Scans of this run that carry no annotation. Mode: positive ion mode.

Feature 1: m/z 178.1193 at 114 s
strong (>30%): 178.1216
medium (5-30%): 91.0556 119.0489 158.9727
weak (<5%): 125.9637 131.0013 136.9366 147.9715

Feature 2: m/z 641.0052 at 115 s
strong (>30%): 602.0295 641.0045
medium (5-30%): 178.0978 252.9908 377.8679 384.8114 420.4944 562.0110 603.0266 609.7573

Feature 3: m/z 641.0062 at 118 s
strong (>30%): 254.9240 268.9247 506.5781 511.3481 537.9334 594.4187 602.0280 603.0291 641.0029
medium (5-30%): 331.2112

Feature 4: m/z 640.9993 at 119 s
strong (>30%): 245.9425 320.1833 542.0019 562.0136 602.0199 624.1678 641.0037
medium (5-30%): 513.3058 622.0090 622.5041

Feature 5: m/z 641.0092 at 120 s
strong (>30%): 641.0035
medium (5-30%): 110.8708 209.9514 312.9263 329.9592 462.1561 478.8105 494.1473 538.0079 602.0267

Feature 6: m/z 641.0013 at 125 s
strong (>30%): 602.0184 641.0097
medium (5-30%): 204.9718 374.9651 381.9213 491.9268 496.7381 603.0195 620.8681 622.0359

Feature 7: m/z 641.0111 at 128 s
strong (>30%): 641.0024
medium (5-30%): 329.1791 354.9856 371.9941 469.7267 539.9025 554.4631 566.7245 602.0230 617.9690

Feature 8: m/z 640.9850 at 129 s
strong (>30%): 602.0167
medium (5-30%): 209.9474 238.2288 309.9596 393.9621 394.9710 478.5092 516.8322 604.8344 617.9681

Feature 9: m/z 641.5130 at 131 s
strong (>30%): 186.9622 243.9416 344.9512 391.9750 539.0091 567.4694 581.9995 602.0189 618.0189
medium (5-30%): 607.0368

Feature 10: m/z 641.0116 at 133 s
strong (>30%): 602.0287 641.0062
medium (5-30%): 253.9144 307.9934 413.9713 519.0023 519.9937 541.9984 550.7508 603.0273

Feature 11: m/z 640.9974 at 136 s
strong (>30%): 86.0943 351.9590 378.8348 416.0356 442.9741 465.0411 477.0771 602.0080 635.8885 637.9758

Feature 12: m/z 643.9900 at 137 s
strong (>30%): 641.0029 641.5010
medium (5-30%): 269.1127 274.9315 393.9700 475.9986 478.0055 519.5826 602.0342 640.0096

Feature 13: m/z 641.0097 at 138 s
strong (>30%): 602.0256 641.0013
medium (5-30%): 170.0220 270.1447 302.0544 411.7874 416.9769 423.7208 455.9985 541.9656

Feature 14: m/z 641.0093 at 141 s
strong (>30%): 602.0128 641.0054
medium (5-30%): 266.9234 394.9647 464.7391 499.0064 508.9756 561.6069 603.0128 622.0328

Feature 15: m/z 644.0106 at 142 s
strong (>30%): 641.0036 644.0087
medium (5-30%): 194.9756 370.8532 422.0050 481.4718 526.7112 541.0034 602.0147 641.2525

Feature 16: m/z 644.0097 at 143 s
strong (>30%): 641.0009 644.0082
medium (5-30%): 582.0219 602.0269 604.8670 641.4969
weak (<5%): 224.9402 323.2287 338.9283 538.3100

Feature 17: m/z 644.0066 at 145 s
strong (>30%): 644.0137
medium (5-30%): 247.9299 316.9417 542.0013 582.0055 602.0196 603.0229 641.0051 641.0455 641.5142

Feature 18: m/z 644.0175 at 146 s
strong (>30%): 222.9252 328.0155 329.0752 380.8382 553.1834 590.9269 602.0242 612.0501 641.0063 642.3771

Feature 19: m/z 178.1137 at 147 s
strong (>30%): 119.0477
medium (5-30%): 135.0121 137.9628 148.0864 167.0233 172.9556

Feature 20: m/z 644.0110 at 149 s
strong (>30%): 644.0088
medium (5-30%): 189.9932 339.0102 406.8913 518.0056 538.0090 543.0700 602.0199 640.9956 641.5033

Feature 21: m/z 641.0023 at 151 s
strong (>30%): 602.0297 640.9991
medium (5-30%): 273.9859 339.2268 382.7802 389.3701 415.9910 619.9716 622.8657 637.9808

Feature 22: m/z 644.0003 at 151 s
strong (>30%): 602.0179 641.0067 644.0071
medium (5-30%): 226.9696 263.9421 277.3120 329.9575 569.0216 637.9923 641.5121

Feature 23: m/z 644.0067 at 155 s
strong (>30%): 602.0251 644.0112
medium (5-30%): 142.0090 243.9496 341.7943 372.8080 453.9900 455.9834 641.0026 641.4974

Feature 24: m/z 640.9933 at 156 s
strong (>30%): 602.0153 640.9990
medium (5-30%): 338.6845 344.7992 475.9180 517.9991 538.3212 582.0119 585.2444 602.0604

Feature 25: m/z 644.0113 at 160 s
strong (>30%): 644.0143
medium (5-30%): 181.0912 493.9763 533.6212 541.9946 562.0134 580.9269 602.0142 617.9492 641.0018

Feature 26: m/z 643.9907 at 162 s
strong (>30%): 473.5567 602.0167 640.9009 641.0108
medium (5-30%): 448.4786 518.0042 543.0104 602.0974 623.1308 641.5057

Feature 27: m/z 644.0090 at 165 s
strong (>30%): 602.0257 644.0082
medium (5-30%): 259.9633 274.9202 349.2733 459.9790 487.9564 603.0214 617.9456 641.4963

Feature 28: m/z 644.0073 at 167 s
strong (>30%): 644.0131
medium (5-30%): 280.0113 432.0662 602.0255 602.2417 621.6336 639.9719 641.0007 641.5056 641.7744

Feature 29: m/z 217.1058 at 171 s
strong (>30%): 119.0874 123.1214 164.9632 175.0571 175.9123 177.0502 192.9175 194.9839 199.0031 200.0752

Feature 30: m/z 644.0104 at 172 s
strong (>30%): 640.9998 644.0082
medium (5-30%): 183.9548 275.0906 337.1516 394.9466 544.9073 570.1292 602.0164 603.0236

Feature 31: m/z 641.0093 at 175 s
strong (>30%): 602.0332 641.0020
medium (5-30%): 288.9278 290.8911 311.9454 413.9789 518.0057 525.1077 562.0013 638.8345

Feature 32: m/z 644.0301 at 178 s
strong (>30%): 602.0208 641.0010 641.5021
medium (5-30%): 213.0242 220.9891 233.0186 314.9456 441.1228 448.5316 569.0369

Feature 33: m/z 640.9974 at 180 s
strong (>30%): 602.0213 641.0019
medium (5-30%): 327.6887 329.9573 371.9714 374.9530 465.4765 518.0065 563.7219 623.0085

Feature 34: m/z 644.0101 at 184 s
strong (>30%): 644.0089
medium (5-30%): 178.9770 247.9409 251.0032 281.9692 445.0193 602.0167 602.0677 641.0031 641.9651

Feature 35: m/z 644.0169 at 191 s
strong (>30%): 641.0066 644.0192
medium (5-30%): 227.0080 310.0444 311.9522 324.9709 582.0221 602.0236 641.5127 642.3114

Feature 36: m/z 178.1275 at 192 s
strong (>30%): 91.0536 97.9913 119.0511 149.0118 150.0166 167.0211 171.9491
medium (5-30%): 134.0119

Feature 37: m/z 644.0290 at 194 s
strong (>30%): 564.9396 602.0366 641.0102
medium (5-30%): 76.0400 186.0045 333.1740 468.7789 581.4499 619.4291 641.8283

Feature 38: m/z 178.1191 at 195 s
strong (>30%): 178.1217
medium (5-30%): 119.0488 149.0114
weak (<5%): 119.0246 121.0584 130.9589 143.9769 163.0122

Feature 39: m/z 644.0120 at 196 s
strong (>30%): 641.0027 644.0101
medium (5-30%): 258.9467 420.2002 507.7713 540.0071 562.0181 570.3115 602.0276 641.5083

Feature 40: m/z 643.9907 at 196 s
strong (>30%): 519.8246 641.0052
medium (5-30%): 151.0766 245.9365 299.8822 324.9926 352.4126 566.3230 583.0179 602.0156

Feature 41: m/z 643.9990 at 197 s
strong (>30%): 376.9481 433.8045 541.9847 590.9926 602.0275 603.0320 624.8801 637.9851 641.0035 641.4863

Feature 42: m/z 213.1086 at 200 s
strong (>30%): 213.1096
medium (5-30%): 83.0866 84.9618 172.9515 184.9639 185.9317 195.1296 198.0087
weak (<5%): 201.9247

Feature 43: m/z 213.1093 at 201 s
strong (>30%): 213.1115
medium (5-30%): 84.9590 147.9903 149.9407 162.0029 170.9981 195.0943 203.9308 206.9793 207.0185

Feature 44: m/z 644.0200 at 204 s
strong (>30%): 641.0127 644.0110
medium (5-30%): 245.9301 507.1799 548.8766 599.0082 602.0256 614.9822 633.2824 641.5081

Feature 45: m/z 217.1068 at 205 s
strong (>30%): 217.1031
medium (5-30%): 143.0857 159.0117 159.9659 171.0310 192.0539 194.9867

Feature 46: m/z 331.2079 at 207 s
strong (>30%): 331.2070
medium (5-30%): 168.0214 174.9384 175.8603 189.1141 226.0773 234.0361 268.9257 283.0202 329.1918

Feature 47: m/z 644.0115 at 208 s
strong (>30%): 644.0129
medium (5-30%): 145.0196 171.9263 308.9915 323.0774 336.9228 514.0569 602.0209 637.9805 640.9947

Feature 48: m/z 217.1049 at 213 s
strong (>30%): 217.1047
medium (5-30%): 95.0879 119.0176 133.9307 166.9389
weak (<5%): 174.9960

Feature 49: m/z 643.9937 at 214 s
strong (>30%): 235.0215 263.9483 307.9529 394.8193 416.8377 589.0276 589.1864 602.0209 637.9477 641.0112

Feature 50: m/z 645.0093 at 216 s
strong (>30%): 225.1483 252.8902 305.9801 307.9920 337.0110 371.0769 422.0439 501.0012 641.4915 645.0063

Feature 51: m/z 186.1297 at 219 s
strong (>30%): 163.1151
medium (5-30%): 75.0301 83.0848 125.0922 127.0956 145.1051 179.9653 181.9480 182.1340 186.1269

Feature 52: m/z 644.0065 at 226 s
strong (>30%): 644.0070
medium (5-30%): 219.9547 318.9086 426.9135 476.5586 580.0027 602.0159 641.0015 641.5000 641.9881

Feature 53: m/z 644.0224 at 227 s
strong (>30%): 255.0889 260.9785 361.0291 467.8213 563.0135 597.9791 616.3870 618.9753 641.0215 641.5081

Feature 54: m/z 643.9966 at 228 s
strong (>30%): 124.9692 357.9510 364.0466 425.1629 527.3336 559.9766 583.0283 602.0192 628.5116 640.9984

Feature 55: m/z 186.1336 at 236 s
strong (>30%): 163.1149 181.1246
medium (5-30%): 79.0218 127.0944 145.1061 155.0670 163.0051 164.1128 179.9486 182.1220

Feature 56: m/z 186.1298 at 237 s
strong (>30%): 163.1162 181.1245
medium (5-30%): 75.0269 127.0927 145.1020 155.0611 159.9779 166.9908 178.9924 186.1327

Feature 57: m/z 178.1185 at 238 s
strong (>30%): 178.1217
medium (5-30%): 91.0590 119.0468 158.9700 176.0630
weak (<5%): 119.0882 171.9464 172.9507

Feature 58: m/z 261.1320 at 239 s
strong (>30%): 261.1294
medium (5-30%): 156.9931 158.9902 193.9891 195.9337 199.0936 203.0341 236.9181 251.0593 257.0319

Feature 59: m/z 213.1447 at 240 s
strong (>30%): 213.1448
medium (5-30%): 112.0812 124.0407 132.9037 143.9992 149.9406 191.0019 195.1255 207.0173 211.0520

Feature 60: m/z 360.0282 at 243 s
strong (>30%): 119.0450 197.9341 268.9618 276.9146 298.7990 302.1779 323.2531 326.1254 334.2365 358.2694

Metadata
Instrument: maXis
Study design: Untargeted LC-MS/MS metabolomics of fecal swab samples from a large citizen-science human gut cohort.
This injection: run type: blank
Data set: AmericanGut3K dataset
